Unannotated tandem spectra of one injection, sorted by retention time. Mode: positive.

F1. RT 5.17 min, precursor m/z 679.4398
80.949 ... 6
99.115 ... 8
133.085 ... 19
221.138 ... 29
261.019 ... 14
339.723 ... 8
539.317 ... 11
600.479 ... 15
635.403 ... 23
679.439 ... 1000

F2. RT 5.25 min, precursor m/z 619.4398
67.015 ... 63
71.072 ... 75
86.094 ... 142
91.094 ... 58
96.090 ... 59
121.065 ... 52
131.008 ... 86
141.050 ... 52
142.938 ... 84
151.033 ... 116
158.103 ... 43
184.076 ... 67
202.119 ... 54
325.269 ... 102
339.241 ... 54
437.233 ... 54
499.352 ... 72
619.438 ... 1000

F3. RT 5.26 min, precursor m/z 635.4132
89.064 ... 14
135.089 ... 26
173.993 ... 5
184.069 ... 28
199.121 ... 19
275.233 ... 11
353.217 ... 20
372.229 ... 19
441.265 ... 19
500.261 ... 7
562.415 ... 16
574.441 ... 20
591.385 ... 35
635.413 ... 1000

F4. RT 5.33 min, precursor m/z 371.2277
74.048 ... 639
89.057 ... 270
90.062 ... 998
91.052 ... 1000
117.067 ... 246
120.081 ... 412
128.061 ... 450
133.014 ... 417
142.078 ... 442
186.907 ... 716
205.019 ... 755
246.875 ... 346
356.227 ... 39

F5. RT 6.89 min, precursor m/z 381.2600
71.084 ... 295
84.052 ... 264
89.059 ... 104
117.101 ... 208
220.150 ... 31
225.089 ... 271
266.159 ... 285
271.838 ... 173
281.294 ... 257
291.846 ... 17
299.163 ... 89
299.202 ... 58
305.138 ... 48
381.259 ... 1000

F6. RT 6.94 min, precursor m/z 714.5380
85.100 ... 131
159.099 ... 95
177.116 ... 111
188.135 ... 92
283.028 ... 55
283.262 ... 1000
284.267 ... 156
327.289 ... 49
329.851 ... 41
544.286 ... 78
617.381 ... 70
653.112 ... 48
653.480 ... 57
655.450 ... 132
655.494 ... 76
687.401 ... 66
697.507 ... 229
714.545 ... 182

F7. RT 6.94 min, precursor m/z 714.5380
71.086 ... 70
87.044 ... 36
89.058 ... 334
94.071 ... 58
121.100 ... 68
133.085 ... 139
170.123 ... 77
184.073 ... 87
199.110 ... 68
260.132 ... 49
283.262 ... 1000
284.267 ... 174
285.271 ... 50
311.294 ... 78
378.220 ... 73
564.355 ... 33
681.395 ... 36
699.372 ... 36

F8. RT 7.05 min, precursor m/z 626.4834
89.060 ... 130
97.066 ... 64
133.085 ... 99
171.117 ... 49
177.114 ... 41
283.262 ... 1000
284.266 ... 212
329.301 ... 24
355.071 ... 48
415.332 ... 38
416.254 ... 57
416.352 ... 21
451.120 ... 31
477.306 ... 35
609.464 ... 49
610.457 ... 55
612.477 ... 46
626.482 ... 115

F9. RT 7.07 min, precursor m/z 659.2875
113.097 ... 8
156.138 ... 6
221.137 ... 8
283.261 ... 6
433.356 ... 6
659.288 ... 1000

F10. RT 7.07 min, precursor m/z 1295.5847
659.287 ... 1000
660.290 ... 365
661.296 ... 52
977.434 ... 170
977.939 ... 78
978.439 ... 80
978.942 ... 83
979.436 ... 21
1295.585 ... 954

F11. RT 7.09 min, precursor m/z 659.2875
57.069 ... 676
74.031 ... 410
90.063 ... 586
111.056 ... 702
161.824 ... 178
163.074 ... 752
173.129 ... 78
184.074 ... 245
193.120 ... 1000
201.087 ... 146
239.087 ... 476
243.177 ... 712
336.186 ... 422
495.324 ... 202
532.515 ... 48

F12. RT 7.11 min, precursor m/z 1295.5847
659.289 ... 1000
659.353 ... 74
660.289 ... 781
977.951 ... 70
1210.209 ... 89
1295.583 ... 819

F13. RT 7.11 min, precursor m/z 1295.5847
659.287 ... 1000
660.289 ... 456
661.296 ... 119
1258.171 ... 38

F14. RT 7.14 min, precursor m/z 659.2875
89.060 ... 55
135.043 ... 102
151.113 ... 109
155.098 ... 48
177.114 ... 66
184.075 ... 50
235.118 ... 39
236.133 ... 54
257.152 ... 50
262.228 ... 30
366.160 ... 27
391.299 ... 19
396.210 ... 38
408.175 ... 34
454.412 ... 60
602.349 ... 106
603.378 ... 14
659.287 ... 1000

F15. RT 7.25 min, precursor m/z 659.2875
89.057 ... 468
133.088 ... 450
167.104 ... 183
192.104 ... 278
214.047 ... 189
243.099 ... 234
243.151 ... 521
271.204 ... 265
273.240 ... 638
318.210 ... 175
385.161 ... 183
524.369 ... 219
545.325 ... 304
564.383 ... 337
587.404 ... 183
642.480 ... 424
652.935 ... 339
659.288 ... 1000

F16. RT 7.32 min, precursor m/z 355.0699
73.025 ... 229
73.046 ... 743
74.050 ... 165
116.052 ... 1000
119.087 ... 53
152.052 ... 163
155.015 ... 134
155.107 ... 357
162.139 ... 280
179.183 ... 257
203.108 ... 264
266.999 ... 798
267.997 ... 325
304.228 ... 110
355.068 ... 377

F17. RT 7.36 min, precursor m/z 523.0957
72.082 ... 148
73.047 ... 666
89.058 ... 270
207.030 ... 168
223.063 ... 698
224.065 ... 134
232.146 ... 143
283.174 ... 223
326.968 ... 179
327.200 ... 320
341.020 ... 153
400.985 ... 1000
401.983 ... 533
402.981 ... 553
403.987 ... 141
415.040 ... 145
417.034 ... 179
489.055 ... 156

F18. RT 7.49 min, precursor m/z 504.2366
73.066 ... 21
143.070 ... 25
198.156 ... 26
250.126 ... 344
251.127 ... 25
282.152 ... 1000
283.156 ... 213
284.153 ... 53

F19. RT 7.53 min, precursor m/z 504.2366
73.065 ... 43
117.054 ... 30
147.101 ... 25
149.097 ... 29
175.095 ... 31
250.125 ... 196
251.131 ... 50
252.129 ... 20
262.129 ... 39
282.152 ... 1000
283.157 ... 209
284.148 ... 73
378.100 ... 41
400.984 ... 25
469.347 ... 20

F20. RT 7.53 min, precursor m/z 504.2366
57.069 ... 31
71.049 ... 21
71.087 ... 36
73.065 ... 98
82.065 ... 30
93.069 ... 25
136.112 ... 67
140.142 ... 37
176.141 ... 134
177.147 ... 24
208.166 ... 33
210.094 ... 26
211.103 ... 32
216.136 ... 31
250.126 ... 1000
251.127 ... 119
252.127 ... 57
385.086 ... 34

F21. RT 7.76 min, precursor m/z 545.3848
69.071 ... 1000
93.071 ... 123
95.087 ... 147
99.043 ... 793
128.061 ... 444
157.120 ... 530
229.181 ... 367
317.130 ... 193
340.302 ... 39
405.094 ... 729
405.155 ... 22
434.373 ... 335
436.392 ... 717
502.448 ... 229

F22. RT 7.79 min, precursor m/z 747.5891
118.094 ... 310
179.104 ... 736
183.099 ... 645
184.070 ... 911
253.139 ... 364
262.186 ... 182
285.130 ... 725
410.206 ... 56
415.339 ... 103
600.461 ... 246
606.361 ... 54
609.546 ... 456
679.384 ... 190
688.396 ... 225
715.471 ... 58
747.595 ... 1000

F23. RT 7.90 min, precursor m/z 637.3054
64.978 ... 439
177.108 ... 248
309.187 ... 229
329.210 ... 133
382.368 ... 355
393.082 ... 334
470.115 ... 70
470.306 ... 102
525.177 ... 105
578.176 ... 67
581.241 ... 1000
582.245 ... 287
583.250 ... 124
583.452 ... 67
589.390 ... 93
597.282 ... 260
622.494 ... 96
637.306 ... 646

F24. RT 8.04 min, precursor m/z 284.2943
72.045 ... 208
92.065 ... 38
111.079 ... 99
158.154 ... 130
174.016 ... 221
175.150 ... 90
214.108 ... 77
226.132 ... 149
269.097 ... 240
284.292 ... 1000

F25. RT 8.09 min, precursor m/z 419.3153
57.069 ... 259
71.086 ... 1000
85.099 ... 235
88.113 ... 34
109.064 ... 173
197.079 ... 116
332.259 ... 38
358.312 ... 30
363.360 ... 59
401.254 ... 42

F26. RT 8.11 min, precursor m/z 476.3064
71.087 ... 742
73.066 ... 1000
89.058 ... 396
127.113 ... 309
133.084 ... 848
135.089 ... 855
184.073 ... 567
193.048 ... 636
202.118 ... 238
202.170 ... 79
259.154 ... 381
391.244 ... 550
403.233 ... 127
415.240 ... 353
448.320 ... 252

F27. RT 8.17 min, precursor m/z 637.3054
89.058 ... 342
112.074 ... 416
175.016 ... 270
177.111 ... 405
255.238 ... 196
328.317 ... 379
354.216 ... 230
417.128 ... 415
471.331 ... 129
489.186 ... 270
525.181 ... 427
581.235 ... 1000
582.255 ... 204
593.385 ... 283
596.388 ... 199
604.454 ... 135
621.464 ... 273
637.299 ... 485

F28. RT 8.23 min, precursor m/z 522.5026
89.058 ... 92
127.967 ... 72
133.084 ... 182
177.110 ... 61
195.211 ... 212
222.140 ... 73
247.203 ... 82
327.201 ... 335
441.801 ... 166
442.800 ... 44
445.290 ... 18
484.127 ... 72
507.388 ... 36
522.501 ... 1000

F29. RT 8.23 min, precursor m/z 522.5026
58.067 ... 281
60.079 ... 208
79.053 ... 366
89.062 ... 175
121.100 ... 134
133.100 ... 184
138.129 ... 316
162.988 ... 274
188.140 ... 235
194.931 ... 184
254.286 ... 147
257.209 ... 195
281.294 ... 242
327.135 ... 265
349.004 ... 355
354.298 ... 182
367.798 ... 211
522.503 ... 1000

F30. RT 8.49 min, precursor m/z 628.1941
73.046 ... 1000
89.060 ... 106
133.085 ... 83
149.045 ... 60
207.032 ... 270
223.063 ... 217
224.064 ... 105
265.019 ... 54
266.998 ... 646
267.999 ... 113
268.995 ... 83
281.050 ... 312
282.051 ... 125
283.046 ... 66
341.016 ... 167
342.020 ... 75
355.068 ... 212
356.068 ... 88

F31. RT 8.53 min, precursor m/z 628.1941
73.046 ... 161
223.063 ... 471
224.064 ... 151
225.060 ... 90
267.001 ... 82
281.052 ... 199
341.015 ... 90
355.070 ... 1000
356.071 ... 295
357.068 ... 254
358.065 ... 72
371.101 ... 792
372.101 ... 332
373.100 ... 208
429.085 ... 182
430.091 ... 99
431.085 ... 63
445.119 ... 88

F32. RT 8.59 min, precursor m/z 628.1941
73.047 ... 164
223.063 ... 674
224.064 ... 132
266.998 ... 74
281.050 ... 321
297.083 ... 215
299.080 ... 69
341.016 ... 139
355.070 ... 1000
356.071 ... 505
357.069 ... 218
371.100 ... 898
372.102 ... 424
373.099 ... 408
429.085 ... 282
430.092 ... 70
446.122 ... 189
447.115 ... 70

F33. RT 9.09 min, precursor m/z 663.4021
184.068 ... 13
191.088 ... 26
233.171 ... 35
322.152 ... 28
335.154 ... 15
348.148 ... 30
354.263 ... 16
511.305 ... 26
511.351 ... 18
537.329 ... 20
572.346 ... 19
617.976 ... 18
619.412 ... 48
620.423 ... 15
647.430 ... 31
648.421 ... 43
655.902 ... 13
663.402 ... 1000

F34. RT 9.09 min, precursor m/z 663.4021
86.098 ... 372
125.096 ... 354
150.093 ... 574
159.078 ... 421
187.150 ... 235
199.071 ... 260
277.214 ... 323
307.170 ... 233
311.263 ... 238
311.293 ... 549
327.074 ... 329
335.162 ... 457
381.187 ... 245
507.367 ... 438
543.382 ... 307
619.401 ... 232
633.581 ... 399
663.395 ... 1000

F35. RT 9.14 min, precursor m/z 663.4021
198.082 ... 18
215.161 ... 69
218.085 ... 84
219.121 ... 131
219.136 ... 72
326.162 ... 65
367.298 ... 83
381.173 ... 108
382.287 ... 59
426.382 ... 39
428.371 ... 55
489.162 ... 20
496.267 ... 75
607.396 ... 53
608.399 ... 46
620.422 ... 15
646.653 ... 47
663.401 ... 1000

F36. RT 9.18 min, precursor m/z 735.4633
100.113 ... 943
117.091 ... 757
257.175 ... 692
265.139 ... 1000
311.294 ... 973
325.158 ... 711
421.223 ... 479
421.259 ... 329
547.309 ... 952
548.325 ... 761
549.350 ... 388
592.248 ... 384
622.321 ... 341
622.398 ... 323
658.468 ... 421
663.444 ... 251
689.462 ... 296
735.460 ... 858

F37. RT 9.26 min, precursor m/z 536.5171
133.084 ... 757
145.085 ... 99
176.974 ... 165
178.087 ... 366
207.170 ... 162
258.159 ... 124
281.292 ... 412
282.278 ... 167
285.272 ... 150
297.081 ... 157
299.304 ... 812
327.201 ... 107
327.224 ... 180
419.236 ... 72
433.350 ... 113
435.371 ... 354
503.437 ... 71
536.516 ... 1000

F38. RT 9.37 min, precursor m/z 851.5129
184.071 ... 201
311.256 ... 178
355.074 ... 176
371.097 ... 372
371.383 ... 72
373.101 ... 50
425.377 ... 91
582.395 ... 83
699.518 ... 28
761.522 ... 131
808.571 ... 66
819.677 ... 33
851.509 ... 1000

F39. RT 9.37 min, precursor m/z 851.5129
109.103 ... 441
123.081 ... 445
185.073 ... 527
208.133 ... 593
260.171 ... 406
272.051 ... 312
343.013 ... 416
477.239 ... 448
603.532 ... 667
638.456 ... 539
663.469 ... 336
685.455 ... 328
714.499 ... 704
715.535 ... 338
747.548 ... 288
761.503 ... 464
795.525 ... 303
851.511 ... 1000

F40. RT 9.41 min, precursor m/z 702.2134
223.063 ... 422
281.050 ... 205
297.084 ... 323
341.016 ... 315
343.014 ... 164
355.069 ... 683
356.067 ... 388
357.070 ... 156
371.101 ... 1000
372.102 ... 628
373.100 ... 325
374.098 ... 123
429.088 ... 596
430.090 ... 224
431.088 ... 200
432.084 ... 210
445.119 ... 438
446.122 ... 255

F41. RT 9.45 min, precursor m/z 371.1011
67.055 ... 273
73.046 ... 1000
74.050 ... 384
130.070 ... 51
169.097 ... 394
178.963 ... 207
180.097 ... 225
191.002 ... 354
192.981 ... 158
205.014 ... 40
205.935 ... 230
206.993 ... 59
207.028 ... 72
222.936 ... 297
238.947 ... 106
248.993 ... 115
250.971 ... 160

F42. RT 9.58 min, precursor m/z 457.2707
57.069 ... 472
71.085 ... 502
83.049 ... 418
95.081 ... 244
109.063 ... 261
119.085 ... 212
177.150 ... 250
210.855 ... 428
215.108 ... 229
235.045 ... 1000
291.219 ... 94
429.164 ... 667
429.213 ... 25

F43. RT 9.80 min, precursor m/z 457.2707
55.052 ... 249
71.049 ... 108
89.058 ... 675
119.085 ... 202
194.188 ... 251
203.176 ... 343
272.113 ... 329
281.137 ... 805
301.174 ... 145
347.177 ... 677
392.194 ... 169
405.330 ... 288
440.128 ... 1000
440.269 ... 341
440.307 ... 198

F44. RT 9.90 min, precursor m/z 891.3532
60.080 ... 498
123.114 ... 720
142.078 ... 222
195.100 ... 449
196.126 ... 117
252.100 ... 443
409.215 ... 269
415.137 ... 407
416.147 ... 401
457.277 ... 229
481.202 ... 161
499.195 ... 50
500.203 ... 604
834.508 ... 212
891.345 ... 1000

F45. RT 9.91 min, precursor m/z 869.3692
57.069 ... 161
89.058 ... 143
119.086 ... 237
244.225 ... 176
263.076 ... 84
277.155 ... 241
288.148 ... 265
341.133 ... 71
395.239 ... 115
633.212 ... 35
649.396 ... 122
716.514 ... 61
717.470 ... 55
751.288 ... 69
797.602 ... 66
812.014 ... 81
852.570 ... 83
869.367 ... 1000

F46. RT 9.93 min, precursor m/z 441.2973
89.059 ... 56
147.064 ... 65
160.093 ... 140
160.118 ... 7
171.104 ... 35
172.005 ... 82
236.215 ... 21
275.276 ... 55
279.161 ... 86
315.155 ... 135
317.158 ... 57
324.256 ... 137
329.171 ... 73
341.021 ... 66
359.119 ... 103
368.805 ... 97
441.294 ... 1000

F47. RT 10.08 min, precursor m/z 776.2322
149.043 ... 142
223.064 ... 153
281.054 ... 492
297.080 ... 408
355.069 ... 438
356.070 ... 164
357.067 ... 236
371.100 ... 1000
372.101 ... 496
429.087 ... 416
430.091 ... 180
431.088 ... 163
445.121 ... 491
446.120 ... 280
447.121 ... 149
503.106 ... 317
504.107 ... 269
505.101 ... 164

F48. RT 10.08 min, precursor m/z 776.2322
73.046 ... 1000
74.047 ... 78
147.064 ... 235
207.032 ... 219
223.064 ... 324
267.000 ... 450
267.999 ... 196
281.051 ... 487
282.053 ... 232
283.045 ... 103
297.080 ... 98
341.017 ... 990
342.017 ... 252
343.015 ... 125
355.071 ... 667
356.070 ... 292
357.067 ... 199
371.100 ... 67

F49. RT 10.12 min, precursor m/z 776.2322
71.084 ... 69
73.047 ... 784
74.049 ... 126
147.065 ... 219
148.063 ... 68
149.045 ... 87
207.030 ... 237
223.064 ... 218
266.999 ... 483
267.999 ... 183
281.051 ... 500
282.052 ... 270
341.016 ... 429
342.018 ... 277
343.018 ... 125
355.069 ... 1000
356.070 ... 393
357.067 ... 268

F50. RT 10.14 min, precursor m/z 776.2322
223.064 ... 110
230.250 ... 98
281.049 ... 301
297.082 ... 92
339.288 ... 67
341.013 ... 117
355.068 ... 224
356.067 ... 95
357.062 ... 69
371.098 ... 1000
372.102 ... 317
429.085 ... 209
430.089 ... 113
431.084 ... 135
445.116 ... 115
503.097 ... 125
503.124 ... 95
504.107 ... 112

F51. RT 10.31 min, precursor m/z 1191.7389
1190.439 ... 52
1191.731 ... 1000
1191.795 ... 95
1192.078 ... 59
1192.208 ... 22

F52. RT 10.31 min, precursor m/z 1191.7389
467.203 ... 104
468.209 ... 117
683.476 ... 83
703.448 ... 68
1100.724 ... 169
1191.739 ... 1000

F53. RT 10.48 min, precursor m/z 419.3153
57.070 ... 645
71.084 ... 407
95.084 ... 140
120.087 ... 48
131.075 ... 40
149.023 ... 1000
150.027 ... 51

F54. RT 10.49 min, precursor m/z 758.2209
57.070 ... 109
73.047 ... 970
147.064 ... 926
148.066 ... 147
207.030 ... 272
221.083 ... 567
222.082 ... 100
266.999 ... 140
281.052 ... 1000
282.051 ... 213
283.048 ... 127
326.966 ... 294
341.016 ... 699
342.021 ... 194
343.014 ... 230
355.068 ... 289
356.070 ... 176
415.035 ... 330

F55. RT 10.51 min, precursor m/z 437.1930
55.056 ... 326
87.044 ... 25
89.058 ... 173
133.085 ... 259
133.115 ... 17
133.132 ... 10
147.115 ... 102
239.146 ... 234
437.197 ... 1000

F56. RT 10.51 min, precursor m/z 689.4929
195.096 ... 78
279.229 ... 215
346.299 ... 238
435.326 ... 118
506.334 ... 75
512.397 ... 187
512.444 ... 22
651.498 ... 169
689.491 ... 1000

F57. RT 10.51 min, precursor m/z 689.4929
85.103 ... 170
129.053 ... 408
155.110 ... 312
180.082 ... 376
256.239 ... 76
283.265 ... 329
311.293 ... 619
312.293 ... 37
314.150 ... 369
517.390 ... 1000
517.443 ... 41
519.390 ... 203
545.268 ... 26
645.486 ... 254

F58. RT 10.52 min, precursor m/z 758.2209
73.046 ... 206
147.065 ... 196
207.032 ... 125
221.083 ... 223
266.998 ... 115
281.050 ... 1000
282.051 ... 495
295.100 ... 114
341.020 ... 145
355.072 ... 300
415.034 ... 113
429.087 ... 458
430.087 ... 153
431.088 ... 134
503.106 ... 524
504.106 ... 455
505.107 ... 294
758.219 ... 450

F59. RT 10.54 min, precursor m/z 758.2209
73.046 ... 895
74.048 ... 101
147.065 ... 810
148.065 ... 169
207.030 ... 385
221.085 ... 465
222.083 ... 76
223.079 ... 76
266.998 ... 121
267.997 ... 88
281.050 ... 1000
282.052 ... 338
283.046 ... 118
341.017 ... 496
342.018 ... 133
343.016 ... 153
355.069 ... 112
415.035 ... 179

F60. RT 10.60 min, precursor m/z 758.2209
73.047 ... 747
147.065 ... 766
207.031 ... 322
209.028 ... 81
221.085 ... 452
222.084 ... 91
266.999 ... 151
281.051 ... 1000
282.052 ... 260
283.052 ... 77
326.967 ... 222
328.960 ... 77
341.017 ... 487
342.019 ... 195
343.015 ... 139
355.070 ... 175
415.037 ... 113
416.035 ... 91

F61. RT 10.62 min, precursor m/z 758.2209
73.047 ... 769
147.064 ... 1000
148.065 ... 118
149.061 ... 107
207.032 ... 442
221.084 ... 424
222.084 ... 152
266.998 ... 273
281.051 ... 837
282.050 ... 283
283.049 ... 257
326.963 ... 365
341.017 ... 852
342.018 ... 157
343.015 ... 126
355.070 ... 197
415.037 ... 216
416.036 ... 138

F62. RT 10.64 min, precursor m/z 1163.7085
459.372 ... 43
645.367 ... 61
846.719 ... 18
1118.759 ... 55
1163.700 ... 1000

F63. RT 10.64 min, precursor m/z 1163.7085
71.051 ... 78
81.070 ... 296
111.115 ... 76
352.871 ... 53
521.204 ... 66
586.487 ... 99
1163.695 ... 1000

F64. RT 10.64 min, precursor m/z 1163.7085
83.087 ... 1000
151.110 ... 554
278.219 ... 568
295.226 ... 855
323.876 ... 520
325.987 ... 677
393.227 ... 425
409.208 ... 408
703.469 ... 548
720.275 ... 328
726.448 ... 592
777.472 ... 363
778.471 ... 338
907.346 ... 459
907.447 ... 696
980.681 ... 509
1076.717 ... 348
1163.697 ... 379

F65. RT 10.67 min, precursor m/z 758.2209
207.033 ... 103
221.084 ... 407
281.051 ... 1000
282.053 ... 165
283.048 ... 190
295.101 ... 110
341.018 ... 98
355.069 ... 202
356.067 ... 146
417.033 ... 81
429.088 ... 541
430.089 ... 147
431.085 ... 82
433.080 ... 99
503.107 ... 304
504.111 ... 141
505.103 ... 163
758.223 ... 417

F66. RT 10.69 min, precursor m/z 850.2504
147.063 ... 128
223.059 ... 213
267.997 ... 94
281.049 ... 426
297.079 ... 116
341.016 ... 211
355.070 ... 622
356.070 ... 434
357.062 ... 300
371.100 ... 1000
372.100 ... 503
373.099 ... 271
429.083 ... 434
430.093 ... 228
445.121 ... 452
446.116 ... 320
447.113 ... 123
506.106 ... 103

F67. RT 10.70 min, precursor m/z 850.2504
55.055 ... 74
73.047 ... 736
147.067 ... 130
221.086 ... 149
223.060 ... 238
266.997 ... 649
267.999 ... 97
281.051 ... 463
282.052 ... 156
341.017 ... 586
342.022 ... 107
343.015 ... 137
344.017 ... 75
355.069 ... 1000
356.070 ... 324
357.064 ... 220
358.065 ... 77
430.086 ... 99

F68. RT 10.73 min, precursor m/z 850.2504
73.047 ... 397
147.065 ... 196
221.084 ... 98
223.061 ... 139
267.001 ... 374
268.000 ... 63
281.051 ... 554
282.050 ... 108
297.077 ... 86
341.019 ... 346
342.018 ... 110
343.012 ... 116
355.069 ... 1000
356.072 ... 402
357.067 ... 141
371.101 ... 161
373.095 ... 67
429.090 ... 95

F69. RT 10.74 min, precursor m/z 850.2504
73.046 ... 1000
74.048 ... 73
147.065 ... 229
149.045 ... 49
207.032 ... 192
208.033 ... 49
221.082 ... 64
225.066 ... 44
266.999 ... 409
268.004 ... 84
268.996 ... 51
281.048 ... 245
282.053 ... 90
341.015 ... 139
342.017 ... 83
343.012 ... 45
355.068 ... 121
356.071 ... 47

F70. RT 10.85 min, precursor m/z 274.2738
88.075 ... 417
106.086 ... 97
107.089 ... 584
274.276 ... 1000

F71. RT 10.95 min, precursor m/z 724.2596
135.063 ... 1000
136.064 ... 247
147.062 ... 136
169.118 ... 77
193.048 ... 200
197.078 ... 226
209.080 ... 253
255.063 ... 70
256.067 ... 78
267.067 ... 183
268.072 ... 64
283.098 ... 377
284.098 ... 110
323.146 ... 61
343.070 ... 112
345.115 ... 380
346.116 ... 230
391.029 ... 84

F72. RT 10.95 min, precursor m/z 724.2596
67.054 ... 107
75.099 ... 63
135.062 ... 1000
136.066 ... 360
137.059 ... 86
193.049 ... 559
197.077 ... 818
198.082 ... 202
209.082 ... 165
250.967 ... 64
255.068 ... 135
267.065 ... 141
283.098 ... 69
319.078 ... 93
327.036 ... 68
329.038 ... 87
330.084 ... 69
390.049 ... 117

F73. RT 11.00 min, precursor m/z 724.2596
83.084 ... 347
119.083 ... 141
135.062 ... 1000
136.059 ... 43
181.047 ... 135
193.045 ... 96
197.078 ... 461
258.063 ... 338
267.076 ... 82
268.066 ... 102
283.094 ... 129
329.019 ... 103
331.083 ... 28
625.428 ... 27

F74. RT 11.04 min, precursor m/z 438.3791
89.061 ... 1000
119.083 ... 433
133.086 ... 850
239.146 ... 203
367.799 ... 388

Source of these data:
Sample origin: Tunicata
Acquired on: 6545 Q-TOF LC/MS
Preparation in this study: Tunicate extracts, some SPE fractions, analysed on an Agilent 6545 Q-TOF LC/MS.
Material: tunicate
Method: Agilent 6545 Q-TOF LC/MS
Project: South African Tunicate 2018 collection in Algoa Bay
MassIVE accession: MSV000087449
